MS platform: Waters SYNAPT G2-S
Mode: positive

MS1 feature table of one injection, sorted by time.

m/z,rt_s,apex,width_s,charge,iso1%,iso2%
170.9773,18,4.0e2,24,-,-,-
262.8575,34,6.4e2,20,-,-,-
185.9602,42,1.4e3,17,-,-,-
166.0852,51,7.4e2,28,-,-,-
184.9792,54,1.4e3,15,-,-,-
258.9794,54,1.1e3,15,-,-,-
187.1264,54,4.5e2,56,-,-,-
280.0954,54,4.1e2,28,-,-,-
149.0229,54,3.5e2,98,-,-,-
131.9300,59,1.6e3,15,-,-,-
556.1363,59,1.2e3,20,-,-,-
135.0028,59,1.2e3,15,-,-,-
132.9871,59,1.1e3,25,-,-,-
154.9672,59,1.0e3,20,-,-,-
453.9944,59,9.1e2,15,-,-,-
100.0217,59,9.0e2,20,-,-,-
133.9277,59,8.8e2,15,-,-,-
177.9573,59,7.7e2,20,-,-,-
148.9325,59,6.8e2,15,-,-,-
673.0897,59,4.5e2,15,-,-,-
199.1809,59,3.5e2,23,-,-,-
110.9755,63,2.2e3,15,-,-,-
161.0925,63,2.0e3,20,-,-,-
193.9301,63,1.7e3,25,-,-,-
226.9628,63,1.5e3,20,-,-,-
299.5680,63,1.4e3,20,-,-,-
362.0083,63,1.4e3,15,-,-,-
153.9117,63,1.3e3,28,-,-,-
223.9384,63,1.3e3,20,-,-,-
335.9774,63,1.3e3,17,-,-,-
233.9820,63,1.2e3,20,-,-,-
177.0327,63,1.2e3,17,-,-,-
263.9554,63,1.2e3,17,-,-,-
199.9610,63,1.1e3,20,-,-,-
100.9911,63,1.1e3,17,-,-,-
174.9923,63,9.9e2,20,-,-,-
194.9372,63,9.8e2,20,-,-,-
242.9831,63,9.6e2,20,-,-,-
215.1026,63,9.4e2,20,-,-,-
299.9313,63,9.3e2,20,-,-,-
155.9508,63,9.1e2,25,-,-,-
235.0204,63,9.0e2,20,-,-,-
115.9556,63,8.7e2,20,-,-,-
179.9481,63,7.4e2,20,-,-,-
195.9299,63,7.1e2,20,-,-,-
117.9599,63,5.8e2,35,-,-,-
140.9863,63,5.6e2,23,-,-,-
375.0539,63,5.3e2,20,-,-,-
162.0225,63,4.5e2,23,-,-,-
113.9405,63,3.9e2,76,-,-,-
393.9817,66,2.1e3,15,-,-,-
308.0774,66,1.9e3,28,2,56,-
666.0697,66,1.8e3,20,1,37,-
257.0767,66,1.8e3,20,-,-,-
147.0441,66,1.8e3,15,-,-,-
145.9661,66,1.7e3,28,-,-,-
276.5664,66,1.6e3,20,-,-,-
243.0429,66,1.6e3,15,-,-,-
182.0808,66,1.5e3,12,-,-,-
381.0876,66,1.3e3,25,-,-,-
290.0556,66,1.3e3,15,1,17,-
101.9765,66,1.2e3,20,-,-,-
245.0596,66,1.2e3,20,-,-,-
131.9508,66,1.0e3,40,-,-,-
233.0586,66,1.0e3,23,-,-,-
202.9565,66,7.7e2,33,-,-,-
211.0198,66,7.1e2,20,-,-,-
414.2679,66,6.2e2,36,-,-,-
227.9356,66,6.0e2,12,-,-,-
341.9335,66,5.9e2,20,-,-,-
211.9434,66,4.7e2,32,-,-,-
230.9820,66,4.6e2,15,-,-,-
199.0718,66,4.6e2,32,-,-,-
231.0100,66,4.5e2,25,-,-,-
467.0903,66,4.3e2,23,-,-,-
239.9387,66,3.8e2,20,-,-,-
197.9255,66,3.6e2,43,-,-,-
175.9197,66,3.5e2,28,-,-,-
211.9181,66,3.0e2,45,-,-,-
353.0092,66,3.0e2,17,-,-,-
233.0275,66,2.9e2,20,-,-,-
155.9743,66,2.4e2,40,-,-,-
323.9266,66,2.3e2,28,-,-,-
139.9554,66,2.2e2,40,-,-,-
123.0554,71,9.8e2,16,-,-,-
197.9815,71,8.7e2,15,-,-,-
335.1690,71,8.3e2,28,-,-,-
113.0348,71,5.5e2,28,-,-,-
323.9213,71,3.6e2,45,-,-,-
247.8832,74,7.6e2,44,-,-,-
169.9063,74,6.1e2,56,-,-,-
222.9594,74,5.8e2,63,-,-,-
127.9776,74,2.3e2,28,-,-,-
196.9778,74,2.1e2,36,-,-,-
100.9316,74,2.0e2,41,-,-,-
246.8624,74,1.7e2,40,-,-,-
203.0081,79,1.2e3,16,-,-,-
138.9705,79,1.1e3,16,-,-,-
254.9575,79,1.1e3,16,-,-,-
205.9332,79,6.0e2,16,-,-,-
157.9649,79,5.6e2,43,-,-,-
246.9587,79,5.3e2,16,-,-,-
127.0864,79,4.3e2,32,-,-,-
141.9711,79,4.3e2,25,-,-,-
127.9559,79,4.1e2,32,-,-,-
199.9407,79,3.0e2,20,-,-,-
217.9866,83,1.1e3,13,-,-,-
175.9775,83,9.5e2,25,-,-,-
149.0198,83,9.4e2,23,-,-,-
143.9508,83,7.1e2,16,-,-,-
203.9717,83,6.2e2,28,-,-,-
189.0069,83,6.0e2,16,-,-,-
215.9713,83,5.6e2,64,-,-,-
235.9430,83,4.7e2,23,-,-,-
287.9201,83,4.4e2,28,-,-,-
124.9920,83,4.0e2,40,-,-,-
143.0022,83,4.0e2,16,-,-,-
183.9226,83,3.9e2,51,-,-,-
173.0927,83,3.7e2,25,-,-,-
190.9533,83,3.4e2,12,-,-,-
197.9608,83,3.2e2,28,-,-,-
267.1353,83,2.8e2,20,-,-,-
110.0089,83,2.7e2,31,-,-,-
168.9240,83,2.6e2,28,-,-,-
109.9692,83,2.4e2,28,-,-,-
167.9743,83,2.0e2,32,-,-,-
209.9277,87,1.9e3,45,1,22,11
117.9348,87,1.1e3,23,-,-,-
137.0455,87,8.8e2,20,-,-,-
154.9662,87,6.5e2,28,-,-,-
136.0396,87,6.0e2,15,-,-,-
185.0423,87,3.4e2,15,-,-,-
255.8791,87,3.4e2,40,-,-,-
250.9547,87,3.1e2,28,-,-,-
192.9342,87,2.9e2,28,-,-,-
196.8860,87,2.5e2,28,-,-,-
153.0651,91,1.3e3,12,-,-,-
306.0803,91,1.2e3,12,-,-,-
150.9148,91,6.2e2,53,-,-,-
213.9229,91,5.4e2,40,-,-,-
188.9375,91,4.5e2,45,-,-,-
189.9464,91,2.6e2,36,-,-,-
195.1114,91,2.5e2,20,-,-,-
243.8865,91,2.4e2,33,-,-,-
152.9234,91,2.2e2,28,-,-,-
216.9417,91,2.1e2,25,-,-,-
286.9205,94,1.1e3,45,-,-,-
193.9317,94,9.2e2,31,-,-,-
227.8831,94,6.4e2,41,-,-,-
134.9425,94,4.3e2,32,-,-,-
270.9082,94,4.1e2,48,-,-,-
218.8665,94,4.1e2,44,-,-,-
185.8846,94,4.0e2,44,-,-,-
237.9374,94,3.2e2,28,-,-,-
307.8594,94,3.2e2,41,-,-,-
273.8856,94,3.1e2,31,-,-,-
193.9480,94,3.1e2,36,-,-,-
101.9646,94,3.0e2,33,-,-,-
133.9120,94,2.8e2,40,-,-,-
173.9308,94,2.8e2,53,-,-,-
201.8865,94,2.8e2,41,-,-,-
214.9169,94,2.6e2,25,-,-,-
196.9122,99,6.2e2,52,-,-,-
124.9560,99,4.5e2,53,-,-,-
159.0676,99,4.2e2,20,-,-,-
275.8793,99,3.3e2,44,-,-,-
219.9350,99,2.9e2,28,-,-,-
291.8625,99,2.7e2,20,-,-,-
153.9195,99,1.7e2,23,-,-,-
149.9070,102,7.2e2,43,-,-,-
270.9039,102,6.1e2,21,-,-,-
143.9586,102,4.5e2,45,-,-,-
246.8931,102,3.6e2,33,-,-,-
185.8934,102,2.9e2,48,-,-,-
296.9041,102,2.7e2,16,-,-,-
149.9272,102,2.6e2,33,-,-,-
177.9011,102,2.5e2,31,-,-,-
220.9307,102,2.2e2,16,-,-,-
215.8902,102,1.7e2,40,-,-,-
115.0546,107,1.7e3,28,-,-,-
192.9483,107,1.7e3,53,-,-,-
194.1179,107,1.5e3,37,-,-,-
249.0611,107,1.2e3,28,-,-,-
269.9108,107,1.1e3,85,-,-,-
179.9172,107,9.0e2,52,-,-,-
101.9399,107,4.4e2,60,-,-,-
138.9897,107,4.2e2,53,-,-,-
192.9293,107,4.2e2,33,-,-,-
251.9000,107,4.0e2,28,-,-,-
144.9917,107,3.5e2,25,-,-,-
273.8903,107,2.8e2,28,-,-,-
117.0576,111,2.1e3,23,-,-,-
205.0967,111,1.8e3,25,-,-,-
227.0792,111,1.7e3,23,-,-,-
130.0654,111,1.5e3,25,-,-,-
243.0452,111,7.1e2,25,-,-,-
185.9273,111,3.3e2,41,-,-,-
229.1397,111,3.0e2,20,-,-,-
243.9009,111,2.1e2,33,-,-,-
308.0897,115,6.0e2,32,-,-,-
220.1145,119,7.1e2,32,-,-,-
225.0723,122,2.1e3,15,-,-,-
157.0837,127,2.3e3,24,-,-,-
619.9715,127,6.1e2,29,-,-,-
582.3063,131,2.3e3,17,-,-,-
114.0915,131,8.6e2,17,-,-,-
177.1124,136,2.1e3,25,-,-,-
213.1095,144,1.4e3,29,-,-,-
241.1053,148,1.1e3,20,-,-,-
237.9356,160,4.2e2,41,-,-,-
199.1806,164,4.8e2,101,-,-,-
144.9912,168,2.4e2,28,-,-,-
778.2201,173,1.5e3,15,-,-,-
778.3859,173,1.3e3,24,-,-,-
412.2082,173,7.4e2,12,-,-,-
270.9097,176,5.4e2,65,-,-,-
288.9179,176,3.2e2,41,-,-,-
219.9298,176,3.2e2,36,-,-,-
251.1255,180,1.3e3,15,-,-,-
158.1173,180,4.6e2,61,-,-,-
849.3408,180,4.5e2,48,-,-,-
222.9605,184,5.2e2,52,-,-,-
657.3361,188,1.4e3,12,-,-,-
730.7043,188,1.1e3,16,-,-,-
626.2987,188,7.7e2,21,-,-,-
730.5407,188,6.0e2,23,-,-,-
626.3179,188,5.8e2,25,-,-,-
213.8897,188,5.1e2,40,-,-,-
140.9902,188,3.8e2,56,-,-,-
731.0329,188,3.3e2,28,-,-,-
130.0502,188,3.1e2,65,-,-,-
780.5906,193,2.1e3,20,-,-,-
347.2031,193,1.3e3,16,-,-,-
656.9442,193,6.9e2,28,-,-,-
243.8987,193,2.6e2,32,-,-,-
699.0392,196,2.3e3,16,3,133,-
197.9153,196,6.8e2,93,-,-,-
156.8903,201,1.1e3,145,-,-,-
172.9770,201,7.1e2,114,-,-,-
124.9645,201,4.6e2,93,-,-,-
242.8913,201,4.1e2,89,-,-,-
777.3947,201,3.1e2,36,-,-,-
143.9811,201,2.9e2,154,-,-,-
365.1042,204,4.7e2,36,-,-,-
282.2210,204,4.2e2,51,-,-,-
331.8844,204,2.9e2,89,-,-,-
125.9725,204,2.9e2,43,-,-,-
299.1467,208,1.1e3,33,-,-,-
210.9412,208,3.7e2,23,-,-,-
250.9523,208,3.5e2,61,-,-,-
168.9169,208,3.4e2,152,-,-,-
237.9605,208,3.3e2,25,-,-,-
239.9568,208,2.7e2,43,-,-,-
185.8870,208,2.1e2,28,-,-,-
100.5099,213,3.1e2,93,-,-,-
195.9305,213,3.0e2,48,-,-,-
169.9071,213,2.2e2,36,-,-,-
391.2293,216,1.0e3,16,-,-,-
215.9794,216,5.3e2,43,-,-,-
259.9434,216,3.7e2,20,-,-,-
248.9038,216,2.9e2,56,-,-,-
247.8966,216,2.7e2,28,-,-,-
253.9260,216,2.6e2,25,-,-,-
182.0584,216,2.3e2,28,-,-,-
177.1276,216,2.3e2,44,-,-,-
642.3424,221,1.5e3,12,-,-,-
664.9176,221,8.6e2,16,-,-,-
770.6062,221,8.5e2,23,-,-,-
150.9145,221,6.1e2,81,-,-,-
775.7313,221,4.2e2,36,3,89,-
219.9292,221,4.1e2,64,-,-,-
288.9220,221,3.7e2,36,-,-,-
279.0922,224,7.2e2,152,-,-,-
665.0573,224,6.7e2,28,-,-,-
775.3991,224,6.5e2,36,-,-,-
114.9658,224,5.0e2,60,-,-,-
213.9226,224,4.9e2,177,-,-,-
581.9266,224,4.4e2,41,-,-,-
159.9567,224,4.0e2,97,-,-,-
771.7893,224,3.4e2,77,-,-,-
310.9363,224,2.8e2,61,-,-,-
158.0022,224,1.9e2,40,-,-,-
145.1071,224,1.6e2,32,-,-,-
179.9903,229,5.0e2,81,-,-,-
405.2088,229,3.6e2,33,-,-,-
270.8937,229,2.2e2,28,-,-,-
126.9602,229,1.8e2,40,-,-,-
141.9836,232,1.9e3,243,-,-,-
530.2113,232,7.7e2,20,3,64,-
394.1706,232,4.9e2,15,-,-,-
463.5587,232,3.0e2,20,-,-,-
144.9924,232,2.9e2,71,-,-,-
216.9332,232,2.5e2,28,-,-,-
191.9333,236,8.8e2,92,-,-,-
665.2024,236,7.2e2,33,-,-,-
775.5701,236,5.7e2,20,-,-,-
769.8598,236,5.0e2,20,-,-,-
463.8875,236,4.8e2,20,-,-,-
664.7721,236,4.6e2,76,-,-,-
665.3492,236,4.5e2,28,-,-,-
664.9069,236,4.2e2,20,-,-,-
225.9114,236,4.0e2,132,-,-,-
279.8678,236,3.9e2,41,-,-,-
291.8656,236,2.8e2,61,-,-,-
230.8899,236,2.5e2,36,-,-,-
435.2557,241,9.8e2,16,-,-,-
135.9922,241,5.6e2,141,-,-,-
251.9032,241,3.7e2,61,-,-,-
161.0962,241,3.2e2,53,-,-,-
212.8809,241,2.2e2,25,-,-,-
579.0924,244,1.8e3,16,-,-,-
290.8581,244,1.5e3,113,-,-,-
117.9350,244,1.4e3,200,-,-,-
579.2920,244,1.2e3,16,-,-,-
723.6108,244,9.2e2,16,-,-,-
723.1104,244,5.7e2,16,-,-,-
101.9402,244,4.8e2,149,-,-,-
156.0425,244,4.8e2,157,-,-,-
242.8865,244,2.6e2,44,-,-,-
365.1078,244,2.4e2,28,-,-,-
101.9584,244,2.3e2,48,-,-,-
578.8916,249,1.6e3,12,-,-,-
578.6902,249,1.3e3,16,-,-,-
740.7049,249,7.3e2,16,-,-,-
741.0296,249,5.2e2,45,-,-,-
192.9297,249,3.9e2,109,-,-,-
109.9695,249,3.5e2,107,-,-,-
201.8871,249,3.4e2,93,-,-,-
206.9480,249,3.1e2,53,-,-,-
286.9208,252,1.1e3,100,-,-,-
307.8608,252,6.5e2,64,-,-,-
102.9547,252,4.4e2,180,-,-,-
308.8666,252,3.9e2,48,-,-,-
210.9332,252,3.3e2,73,-,-,-
782.7865,252,2.8e2,92,-,-,-
367.8266,252,1.9e2,33,-,-,-
551.1798,257,2.0e3,15,-,-,-
381.0786,257,4.3e2,117,-,-,-
116.9632,257,3.2e2,60,-,-,-
257.1359,260,1.1e3,23,-,-,-
125.9866,260,9.3e2,181,-,-,-
247.8914,260,5.5e2,64,-,-,-
361.2177,260,5.1e2,20,-,-,-
138.9929,260,3.3e2,41,-,-,-
307.0836,260,3.0e2,53,-,-,-
182.0568,260,2.9e2,43,-,-,-
128.9713,260,2.5e2,53,-,-,-
256.1238,264,2.2e3,20,-,-,-
157.0845,264,1.1e3,12,-,-,-
475.1439,264,9.0e2,15,-,-,-
116.9722,264,4.0e2,45,-,-,-
477.1439,264,3.8e2,20,-,-,-
830.2381,264,3.4e2,33,-,-,-
195.1218,264,2.1e2,60,-,-,-
170.0967,269,1.1e3,233,-,-,-
118.0652,269,4.5e2,28,-,-,-
193.9201,272,3.8e2,41,-,-,-
133.0644,272,2.6e2,61,-,-,-
287.9153,272,2.2e2,32,-,-,-
220.9346,272,1.9e2,32,-,-,-
370.8355,272,1.3e2,36,-,-,-
270.8891,277,3.5e2,61,-,-,-
250.9547,277,3.5e2,101,-,-,-
219.8971,277,3.4e2,41,-,-,-
174.9385,277,3.0e2,33,-,-,-
108.9614,277,2.8e2,169,-,-,-
125.9728,277,2.7e2,40,-,-,-
174.1283,277,2.4e2,84,-,-,-
142.9665,280,1.1e3,193,-,-,-
479.2799,280,6.1e2,35,-,-,-
270.9045,280,6.0e2,68,-,-,-
237.9373,280,4.9e2,72,-,-,-
159.9570,280,4.8e2,64,-,-,-
185.8865,280,3.5e2,25,-,-,-
113.9406,280,2.8e2,51,-,-,-
179.1062,280,2.2e2,20,-,-,-
138.9898,285,6.3e2,185,-,-,-
102.0133,285,6.2e2,189,-,-,-
192.9333,285,4.8e2,12,-,-,-
173.9312,285,4.5e2,28,-,-,-
246.8951,285,4.3e2,124,-,-,-
100.9321,285,1.8e2,31,-,-,-
309.9367,289,1.2e3,80,1,23,-
223.9071,289,7.4e2,137,-,-,-
405.2444,289,6.0e2,48,-,-,-
196.9102,289,5.6e2,36,-,-,-
193.1306,289,4.9e2,28,-,-,-
287.9192,289,3.8e2,51,-,-,-
263.9038,289,3.3e2,149,-,-,-
221.1158,289,3.0e2,23,-,-,-
149.9544,289,2.0e2,20,-,-,-
411.7573,289,2.0e2,40,-,-,-
126.9717,292,1.9e3,221,-,-,-
222.9597,292,6.5e2,48,-,-,-
124.9560,292,5.1e2,145,-,-,-
196.8866,292,4.3e2,172,-,-,-
782.2807,292,4.1e2,92,-,-,-
331.8851,292,3.9e2,76,-,-,-
195.9300,292,3.0e2,68,-,-,-
110.0092,292,2.9e2,43,-,-,-
